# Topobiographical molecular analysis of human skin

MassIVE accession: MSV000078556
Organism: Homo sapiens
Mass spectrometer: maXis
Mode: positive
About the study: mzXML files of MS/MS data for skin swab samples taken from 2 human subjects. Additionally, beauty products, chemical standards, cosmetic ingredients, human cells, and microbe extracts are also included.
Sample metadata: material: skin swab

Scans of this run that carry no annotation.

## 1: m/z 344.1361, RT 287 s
143.0759 20
145.0179 45
150.0433 24
155.0702 47
163.0266 30
163.0759 100
240.2322 34
251.0797 63
267.1480 25
273.0647 45

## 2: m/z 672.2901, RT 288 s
156.0741 5
188.1002 4
243.1649 5
265.1371 5
335.1552 5
507.2532 5
565.5155 5
605.2665 5
669.2361 6
672.2893 100

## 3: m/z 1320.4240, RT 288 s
155.0846 9
274.1374 8
425.0881 29
440.1104 25
453.1178 12
455.1306 100
456.1328 23
887.2742 59
888.2789 20
889.2776 16

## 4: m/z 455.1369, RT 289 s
136.0421 48
142.0694 46
175.0686 46
208.1071 52
268.1107 52
289.1132 50
310.1404 50
425.0810 85
440.1040 100
453.2627 58

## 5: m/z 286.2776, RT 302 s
101.0594 10
113.0621 9
117.0885 13
134.0161 9
137.1315 9
217.1940 11
221.1916 15
238.2492 12
268.2632 100
269.2711 17

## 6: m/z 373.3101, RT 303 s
157.0716 5
192.9464 7
234.1174 6
254.2484 100
255.2497 26
263.1306 7
340.2555 6
371.3060 9
371.3328 8
373.3075 55

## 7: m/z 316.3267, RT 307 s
105.0330 28
106.0821 38
124.1226 29
125.0991 34
139.0570 33
147.0676 31
149.0594 100
150.0627 51
220.0765 29
297.1667 45

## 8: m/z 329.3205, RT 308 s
109.1019 6
123.1212 6
133.0832 7
149.0596 19
195.1397 6
255.0408 8
268.2637 100
269.2698 31
310.2208 8
329.3179 23

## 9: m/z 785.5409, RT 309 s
211.2064 2
268.2641 100
269.2676 14
270.2709 2
371.3275 100
372.3288 26
373.3296 5
437.1927 2

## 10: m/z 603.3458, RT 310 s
125.0970 14
227.1266 56
245.1382 11
397.2206 53
398.2229 16
415.2320 100
416.2354 17
567.3160 52
568.3188 15
585.3251 38

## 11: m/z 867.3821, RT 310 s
337.2000 5
371.2751 5
414.1930 5
437.1967 8
438.1904 5
453.1660 100
454.1712 27
455.1671 16
455.2272 6
597.3050 5

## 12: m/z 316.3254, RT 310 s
105.0343 34
106.0860 22
133.1015 22
149.0590 100
150.0602 21
150.1406 22
232.1592 22
263.2013 23
278.2109 24
314.3312 24

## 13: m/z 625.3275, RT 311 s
119.0955 6
193.0678 10
246.1033 6
251.0779 7
255.1772 6
398.2338 6
437.1865 8
587.3536 7
623.3152 7
625.3194 100

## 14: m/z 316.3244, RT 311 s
105.0330 11
116.0731 6
149.0590 15
172.1608 7
182.0070 6
217.1252 6
255.0916 6
279.1968 6
297.1906 6
316.3203 100

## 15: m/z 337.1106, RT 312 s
102.0933 10
169.0732 9
173.0986 10
183.1730 9
185.1344 10
258.2449 9
316.0291 10
331.2321 10
335.1786 9
335.2185 100

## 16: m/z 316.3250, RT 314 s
105.0310 14
106.0488 10
149.0613 9
163.0751 22
205.1237 11
263.2048 6
281.1638 6
281.2101 6
285.1616 6
316.3214 100

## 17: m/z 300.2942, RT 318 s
134.9475 8
159.0838 9
196.1437 9
240.2440 9
257.2470 21
259.2620 9
275.2563 13
277.2172 9
282.2803 100
283.2840 22

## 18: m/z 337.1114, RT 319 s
114.1024 19
125.0991 16
156.1511 18
195.1060 16
228.0279 16
229.0498 22
237.1111 18
293.2509 15
293.9948 20
335.2193 100

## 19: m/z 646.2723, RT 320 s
105.0339 10
149.0600 43
150.0634 5
315.1227 15
316.1263 4
332.1501 6
337.1052 100

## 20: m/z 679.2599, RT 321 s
145.0996 11
297.1428 11
325.0558 11
328.1638 11
337.1033 41
363.1529 10
365.1364 100
366.1417 24
383.2108 11
448.5332 11

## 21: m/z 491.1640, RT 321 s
105.0339 12
149.0602 16
150.0629 4
267.0520 4
334.0966 100
335.0995 12
371.0819 7
389.0947 4
475.1058 11
476.1090 6

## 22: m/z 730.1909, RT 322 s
105.0331 16
149.0609 25
160.9903 23
179.0035 20
416.0630 100
417.0671 34
434.0727 84
435.0770 27
436.0892 13
438.0725 14

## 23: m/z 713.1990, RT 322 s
149.0592 19
160.9907 22
179.0010 21
197.0098 16
399.0762 100
400.0810 16
401.0787 13
417.0853 52
418.0927 22
711.4414 17

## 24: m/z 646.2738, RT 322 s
105.0335 5
149.0602 30
150.0630 5
315.1228 16
316.1262 4
332.1471 4
337.1047 100

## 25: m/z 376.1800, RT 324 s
105.0329 19
149.0602 100
150.0632 11
229.0739 6
241.1757 6
267.0539 5
316.2521 6
353.1648 6
361.2802 7
373.2818 8

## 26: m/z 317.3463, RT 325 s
105.0342 14
149.0597 100
150.0628 7
161.0970 9
163.1467 5
177.1292 6
206.1614 5
228.0669 5
240.2348 6
298.3058 6

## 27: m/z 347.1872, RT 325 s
121.1001 7
148.0723 6
218.0823 8
235.0544 9
277.1775 7
285.9578 7
289.1437 6
306.2087 9
331.0514 7
347.1824 100

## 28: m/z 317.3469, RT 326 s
105.0334 16
111.1159 9
133.0986 8
149.0599 100
150.0633 23
179.1424 9
189.1626 8
245.2315 8
253.2598 7
299.2627 7

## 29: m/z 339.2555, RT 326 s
156.0965 5
163.0757 6
193.1178 5
196.0742 5
212.0864 7
247.1152 5
251.1161 9
337.1048 100
337.2355 11
339.2516 36

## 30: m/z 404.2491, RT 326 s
107.0488 17
135.0812 40
161.0948 13
173.0944 14
191.1069 100
192.1108 16
201.1520 13
227.1288 12
237.1493 62
238.1525 21

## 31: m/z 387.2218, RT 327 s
117.0680 11
147.0792 8
173.0961 29
191.1081 100
192.1097 13
237.1481 49
238.1478 9
245.1408 8
282.2772 8
385.2406 9

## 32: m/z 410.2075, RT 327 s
91.0532 81
120.0937 85
125.0102 88
182.0877 85
249.1602 96
300.1045 88
318.2032 85
349.1662 81
354.2444 100
407.2553 77

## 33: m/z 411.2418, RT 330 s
139.1109 85
146.1072 85
226.8644 88
278.1580 96
305.2301 96
307.0982 100
316.6692 85
341.1619 92
359.2401 88
391.2111 96

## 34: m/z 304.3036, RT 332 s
91.0532 5
97.0683 6
113.0576 5
119.0847 6
120.9557 5
199.1684 14
203.1863 5
212.2412 13
219.1690 6
304.2996 100

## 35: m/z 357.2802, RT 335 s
107.0493 8
130.0527 9
135.0804 22
147.0770 7
161.0965 33
163.0758 12
179.0874 7
191.1074 100
192.1107 17
263.2371 7

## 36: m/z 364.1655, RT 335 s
135.1001 51
155.0910 74
165.0773 100
181.1204 51
193.0542 47
199.0839 51
208.1273 49
323.1661 49
355.1917 49
362.2443 47

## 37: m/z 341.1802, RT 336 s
105.0321 10
107.0503 9
117.0714 9
133.0654 21
135.0793 16
145.0650 8
163.0745 9
173.0956 16
191.1064 100
325.1431 20

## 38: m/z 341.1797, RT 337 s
133.0630 46
135.0805 29
145.0658 15
163.0760 24
173.0948 35
191.1063 100
192.1120 44
325.1452 39
339.2517 14
341.1754 22

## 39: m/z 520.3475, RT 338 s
104.1059 13
121.1022 9
125.0006 13
182.0929 8
184.0719 19
258.1044 7
279.1205 8
409.6780 7
502.3413 12
520.3400 100

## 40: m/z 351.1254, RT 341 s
92.0576 7
133.1040 6
159.9728 6
189.1105 5
199.0362 5
227.1191 5
259.1180 6
305.1226 6
336.1715 7
351.1208 100

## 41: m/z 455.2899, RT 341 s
99.0568 8
119.0826 8
128.0606 9
133.1040 9
165.1309 9
266.1082 30
345.1432 9
367.1763 8
439.2178 10
455.2858 100

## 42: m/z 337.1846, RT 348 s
97.0664 93
195.0537 76
220.1267 69
246.2314 72
257.2555 76
275.1621 72
279.1987 83
303.2432 83
311.9005 100
325.6834 69

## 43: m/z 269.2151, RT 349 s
107.0835 5
111.1151 7
135.1177 6
141.1298 8
183.1375 15
217.1996 6
223.2056 100
224.2087 11
251.2000 8
267.1598 6

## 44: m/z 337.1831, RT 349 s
141.0876 100
173.0359 78
182.8799 74
194.1191 74
217.1693 78
223.0655 74
297.1223 82
303.2259 74
319.0818 100
335.1917 82

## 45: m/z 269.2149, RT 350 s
141.1274 13
183.1379 16
205.1951 9
206.2014 6
215.1801 5
223.2058 100
224.2087 11
225.2167 5
253.2104 5
267.1544 12

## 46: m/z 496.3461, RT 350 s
104.1045 29
124.9970 25
160.9197 14
162.1148 15
184.0737 100
327.1454 14
345.1691 14
425.2327 15
459.2834 14
478.3267 25

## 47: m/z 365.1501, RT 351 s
130.9998 75
161.0988 71
177.1635 75
189.0503 75
323.2911 89
327.1022 71
331.2174 79
343.2362 100
345.1025 75
349.1734 82

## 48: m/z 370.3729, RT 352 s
91.0532 76
161.9756 72
209.1208 83
211.0688 100
225.1518 79
269.2643 90
282.1312 72
355.2664 86
363.1718 69
367.9309 66

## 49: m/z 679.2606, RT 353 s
164.1207 10
293.1364 9
337.1053 100
338.1077 34
339.1107 11
341.2427 11
365.1360 65
366.1413 11
672.3977 9
677.3358 10

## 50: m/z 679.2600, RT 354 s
250.1874 9
262.1736 9
337.1063 100
338.1073 34
365.0916 10
365.1368 53
366.1397 17
421.0474 9
436.0652 9
677.4101 12

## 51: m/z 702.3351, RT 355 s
105.0335 14
163.0767 32
164.0803 6
334.0388 4
343.1578 13
344.1557 4
360.1699 5
365.1371 100
366.1340 6
547.9622 3

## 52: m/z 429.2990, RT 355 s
182.1164 12
196.0951 8
233.1299 8
249.9611 8
292.9902 8
323.3169 11
343.2401 9
370.1540 9
427.1012 10
429.2929 100

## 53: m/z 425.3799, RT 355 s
99.0544 12
101.0634 13
104.0776 12
112.0771 11
131.1137 12
160.1345 17
196.0937 16
291.1622 13
322.3106 100
425.3749 16

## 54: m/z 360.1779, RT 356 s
105.0337 30
163.0750 100
164.0777 30
181.0857 9
265.2214 9
277.1479 9
304.1407 9
329.0398 8
344.1483 9
358.2521 10

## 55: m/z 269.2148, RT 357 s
109.1022 14
113.0952 17
121.1009 30
123.1176 28
135.1171 26
149.1329 20
205.1949 100
206.1984 21
215.1801 18
233.1920 30

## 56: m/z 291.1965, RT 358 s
131.0864 51
147.1108 51
237.2203 67
255.2380 51
271.2289 97
272.2350 100
273.2397 62
289.1519 36

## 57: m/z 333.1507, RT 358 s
105.0311 18
119.0892 11
131.0682 10
149.0583 39
150.0629 8
221.1398 8
232.2353 9
235.1317 8
253.2115 18
333.1466 100

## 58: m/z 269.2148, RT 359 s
107.0859 13
109.1006 12
121.1010 39
123.1157 16
135.1167 41
149.1310 24
205.1958 100
206.1978 34
215.1793 19
233.1897 30

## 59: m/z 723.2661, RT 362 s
192.1188 3
365.1330 4
380.1618 4
381.1098 100
382.1147 22
383.1100 14
384.1152 3
427.1056 6
429.6579 3
721.4520 6

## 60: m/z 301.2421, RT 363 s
95.0853 15
109.1019 24
121.0984 14
135.1188 28
191.1794 100
192.1828 29
209.1888 38
227.1996 18
240.2410 13
283.2271 32

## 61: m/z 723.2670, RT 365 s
228.1389 3
283.1708 3
321.2068 2
365.1321 3
381.1099 100
382.1147 25
383.1082 15
384.1110 5
484.7263 2
721.3414 2

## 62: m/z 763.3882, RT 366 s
105.0319 6
146.9794 7
221.0537 8
319.0512 6
321.1428 10
365.1351 21
420.1935 5
421.2314 100
422.2334 20
437.0843 5

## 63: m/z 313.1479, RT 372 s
91.0544 57
128.0673 7
135.0461 16
149.0236 100
149.0589 13
150.0251 21
153.1274 9
161.0978 8
279.2419 12
311.1659 28

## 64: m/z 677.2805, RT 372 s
137.0620 8
164.0774 8
192.0223 9
235.1009 8
335.1320 8
337.1064 19
365.1367 100
366.1380 30
600.3557 8
651.5536 9

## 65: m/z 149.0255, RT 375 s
109.0999 4
112.9565 4
119.0870 4
121.0273 26
121.0739 5
122.0328 6
145.8094 4
149.0237 100

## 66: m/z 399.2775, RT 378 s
125.0969 3
133.0880 5
134.0920 3
151.0958 15
258.2481 3
311.1460 3
319.2853 14
335.1835 3
397.3379 3
399.2719 100

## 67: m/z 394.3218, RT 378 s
116.0624 6
116.0838 7
133.0868 10
180.0250 7
213.1652 7
227.1430 7
227.2010 100
228.2031 22
377.2915 16
392.2735 7

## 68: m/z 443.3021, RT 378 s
147.1231 6
166.0928 5
276.1688 5
342.1835 5
342.2681 8
395.3549 5
415.1973 5
418.7251 5
441.1865 6
443.2976 100

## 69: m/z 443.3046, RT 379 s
137.1343 2
147.1184 2
163.0757 3
254.2511 2
350.1552 2
363.1722 2
421.1742 2
441.2729 3
441.3061 3
443.2984 100

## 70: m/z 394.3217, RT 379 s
96.9999 6
107.0826 6
227.1997 100
228.2022 15
288.0766 7
317.1721 6
317.6857 6
337.0983 8
375.3237 6
377.2868 12

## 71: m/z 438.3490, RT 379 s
227.2002 100
227.2511 7
228.2036 20
229.2050 8
341.2699 25
342.2648 10
357.2390 9
421.2217 12
421.3143 22
422.3215 7

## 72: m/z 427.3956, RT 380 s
112.1192 7
145.1021 9
176.1463 8
194.0362 7
212.0030 7
229.1071 7
307.1264 7
324.3251 100
325.3312 34
329.1841 7

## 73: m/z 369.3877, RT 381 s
137.0575 7
166.0981 7
191.0155 7
275.2018 7
324.3268 18
329.2021 7
345.2101 10
367.1443 15
367.2450 7
369.3842 100

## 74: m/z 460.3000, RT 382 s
107.0496 8
133.0846 9
195.1208 12
261.1221 9
315.1762 13
319.2360 8
363.3091 100
364.3167 11
369.1639 11
380.3380 12

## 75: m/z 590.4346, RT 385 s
133.0866 23
177.1148 12
249.1509 14
265.1674 17
281.1306 15
447.2546 33
573.3999 100
574.3984 39
575.4001 25
588.3688 19

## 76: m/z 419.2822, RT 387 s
113.0600 60
146.0928 58
163.0731 100
171.1164 63
195.0670 79
195.1121 56
225.0028 53
245.1283 51
308.1794 53
381.2908 53

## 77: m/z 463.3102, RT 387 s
117.0955 88
186.1259 88
189.0419 72
264.1701 100
298.1410 92
385.2921 80
389.2986 80
439.2679 84
442.1561 80
446.2121 80

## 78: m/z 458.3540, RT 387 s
121.0738 13
133.0853 17
165.0908 15
177.1170 19
211.1324 11
291.2278 13
315.1791 100
316.1820 46
441.3181 61
442.3254 25

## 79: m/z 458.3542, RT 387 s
121.0640 11
133.0874 20
177.1138 10
315.1804 100
316.1858 25
335.2633 13
416.2149 12
441.3204 87
442.3225 36
443.3249 12

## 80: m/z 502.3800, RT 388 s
133.0833 13
177.1078 13
291.2288 18
359.2107 24
360.2052 26
407.3364 100
424.3657 30
485.3529 39
486.3484 11
487.3447 10

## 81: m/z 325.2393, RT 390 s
100.9695 6
175.1476 6
181.0616 5
199.0250 7
205.0269 6
217.0385 8
283.1608 6
285.2767 16
323.2650 10
325.2346 100

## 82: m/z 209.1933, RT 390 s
109.1026 17
111.0811 14
121.1021 20
123.1157 14
126.0974 13
135.1172 20
149.1310 14
153.1267 13
169.1070 16
191.1798 100

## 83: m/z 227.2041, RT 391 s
107.0854 31
111.1142 30
121.1008 35
125.0951 32
135.1164 53
149.1328 50
153.1266 38
191.1802 100
192.1817 32
209.1911 76

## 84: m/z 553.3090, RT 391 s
197.1392 7
329.2080 10
451.3677 6
473.3443 100
474.3480 36
475.3534 16
501.3201 6
511.3770 6
521.3456 6
551.3575 11

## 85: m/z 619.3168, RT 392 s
101.0604 6
133.0886 9
287.1405 5
319.2194 5
499.3641 17
500.3636 13
515.3595 7
617.3691 5
617.4270 6
619.3090 100

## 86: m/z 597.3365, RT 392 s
105.0370 10
149.0601 14
193.1234 9
211.0170 8
341.0955 11
473.3303 12
517.3730 100
518.3739 43
571.8264 9
595.3736 10

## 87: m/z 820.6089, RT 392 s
133.0806 9
251.1980 9
266.1711 8
278.1484 10
299.0585 9
303.1535 8
466.9550 8
579.9610 9
623.8227 9
820.6014 100

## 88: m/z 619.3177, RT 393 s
133.0834 5
142.9364 7
177.1161 12
265.1006 7
323.2771 5
499.3580 17
598.4707 6
616.3668 6
617.4168 5
619.3098 100

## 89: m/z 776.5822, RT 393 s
136.0794 9
209.1555 11
479.2489 9
525.1312 11
558.4370 9
684.1208 10
751.9412 9
759.5424 12
773.5562 14
776.5736 100

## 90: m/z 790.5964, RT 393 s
102.0552 9
131.0705 9
185.0859 10
237.1511 9
265.1729 8
283.1811 8
315.0053 10
605.2866 10
775.5665 11
790.5892 100

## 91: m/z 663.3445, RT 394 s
243.1203 6
293.2150 5
301.2802 5
499.3607 6
539.3589 4
543.3915 13
544.3923 10
561.3965 8
563.3992 7
663.3354 100

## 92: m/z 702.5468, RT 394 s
111.0817 10
221.1437 10
227.2571 10
265.1632 14
605.4232 29
685.5035 27
686.5093 11
686.5415 16
692.3878 10
702.5378 100

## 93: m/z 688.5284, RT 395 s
177.1123 16
221.1397 9
265.1588 10
503.3045 9
605.4192 16
671.4937 27
672.4733 10
672.5122 11
684.8746 9
688.5187 100

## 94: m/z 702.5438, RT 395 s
133.0863 13
315.2946 11
329.9924 9
587.4129 18
605.4246 100
606.4238 25
607.4296 15
685.5023 18
686.5038 11
702.5342 74

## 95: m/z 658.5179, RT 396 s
133.0885 12
177.1135 12
265.1585 6
365.1354 9
459.2801 8
561.3956 12
641.4828 24
642.4953 10
643.5075 9
658.5114 100

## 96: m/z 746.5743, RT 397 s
160.1364 6
354.1920 6
357.0752 6
420.7621 6
431.1018 6
433.3337 6
649.4496 100
650.4518 30
651.4598 9
729.5472 6

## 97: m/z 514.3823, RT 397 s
133.0877 22
245.1533 8
257.2533 8
265.1599 10
495.3904 40
496.3945 18
497.4006 11
505.8650 31
508.3459 10
512.4166 100

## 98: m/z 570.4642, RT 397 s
133.0821 11
177.1087 14
265.1589 20
315.2872 11
371.2235 17
421.3617 8
553.4274 70
554.4285 19
555.4304 12
570.4565 100

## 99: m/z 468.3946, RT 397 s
133.0850 26
177.1136 35
257.2488 17
283.1766 39
284.1788 16
362.2204 14
407.3376 16
451.3617 100
452.3677 32
453.3687 14

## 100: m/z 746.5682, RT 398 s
117.0886 10
339.2662 11
396.2253 13
483.3695 17
649.4448 31
666.2875 10
729.5288 21
730.5163 10
730.5538 15
746.5595 100

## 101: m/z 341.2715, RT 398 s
99.0449 3
105.0324 7
163.0759 24
163.1441 3
164.0784 4
165.0849 3
183.1380 3
263.0918 3
299.1625 3
341.2671 100

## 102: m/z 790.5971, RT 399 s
133.0856 9
163.1162 7
221.0657 7
250.0364 6
327.1935 6
352.2563 6
483.5583 7
693.4728 14
773.5560 11
790.5873 100

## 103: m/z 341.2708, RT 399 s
105.0332 51
106.0399 19
163.0762 100
163.0995 20
205.1891 18
222.1459 23
225.0564 18
246.9525 19
300.1600 18
339.2880 19

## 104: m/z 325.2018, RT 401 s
102.9751 5
105.0330 4
151.0728 4
181.0883 4
261.2667 5
269.1350 6
285.2775 9
303.2914 4
322.3160 4
325.1989 100

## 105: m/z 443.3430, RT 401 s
112.0876 36
134.1059 33
141.1143 100
227.0682 33
239.9268 33
242.1739 29
262.2477 28
294.2267 29
345.9193 32
431.2585 30

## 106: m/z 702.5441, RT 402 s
133.0880 5
177.1130 4
243.1559 4
271.2649 6
309.1905 4
412.6818 4
685.5086 14
686.5107 6
699.4279 4
702.5387 100

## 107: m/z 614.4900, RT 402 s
133.0863 10
183.2171 4
271.2679 5
315.2870 5
325.2017 10
380.2086 5
415.2482 13
597.4570 27
598.4589 8
614.4843 100

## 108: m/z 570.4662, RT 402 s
177.1098 14
255.2348 13
283.1797 14
315.2910 11
327.2068 20
371.2270 28
553.4331 82
554.4342 34
568.4250 13
570.4590 100

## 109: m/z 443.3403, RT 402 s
105.0779 6
107.0846 8
112.0855 6
117.9896 6
141.1122 11
169.0501 6
173.0988 7
301.1905 8
385.1518 6
443.3338 100

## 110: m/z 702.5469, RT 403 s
133.0830 32
177.1093 39
221.1399 44
222.1520 29
243.1465 34
272.2711 41
397.2429 39
685.5148 100
686.5077 63
700.0939 33

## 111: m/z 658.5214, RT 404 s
133.0875 14
178.1229 6
219.1267 7
265.1696 7
315.2866 6
340.2520 10
427.2713 6
641.4802 29
642.4832 21
658.5136 100

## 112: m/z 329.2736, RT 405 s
121.1019 23
135.1159 21
137.1346 21
149.0606 21
149.1335 20
219.2111 100
220.2153 18
237.2219 100
238.2244 19
311.2574 52

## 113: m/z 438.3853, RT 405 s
133.0854 23
177.1132 31
183.2100 9
239.1492 93
240.1515 18
302.6792 8
351.2496 9
421.3506 100
422.3550 22
438.3818 11

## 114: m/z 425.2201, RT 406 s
92.9065 4
105.0045 4
176.8488 6
221.1367 5
231.1790 5
240.1547 5
319.1968 5
365.1924 12
366.1891 5
425.2151 100

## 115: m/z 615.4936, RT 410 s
133.0862 18
177.1127 47
183.2084 18
337.1042 15
339.2555 20
415.2535 39
597.4575 100
598.4584 47
599.4646 21
615.4868 80

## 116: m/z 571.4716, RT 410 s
133.0844 30
177.1122 12
183.2086 12
221.1501 9
315.2900 9
337.1020 9
371.2283 53
509.3990 10
553.4254 100
554.4343 25

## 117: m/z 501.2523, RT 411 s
151.0361 8
179.1006 11
215.1320 9
241.0645 8
267.0961 8
311.1602 8
377.1652 12
463.1432 8
499.3748 10
501.2455 100

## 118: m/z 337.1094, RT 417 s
135.0424 6
140.0787 6
185.0154 6
207.1017 6
254.8155 5
285.1313 5
291.1910 5
335.1786 11
335.3154 5
337.1047 100
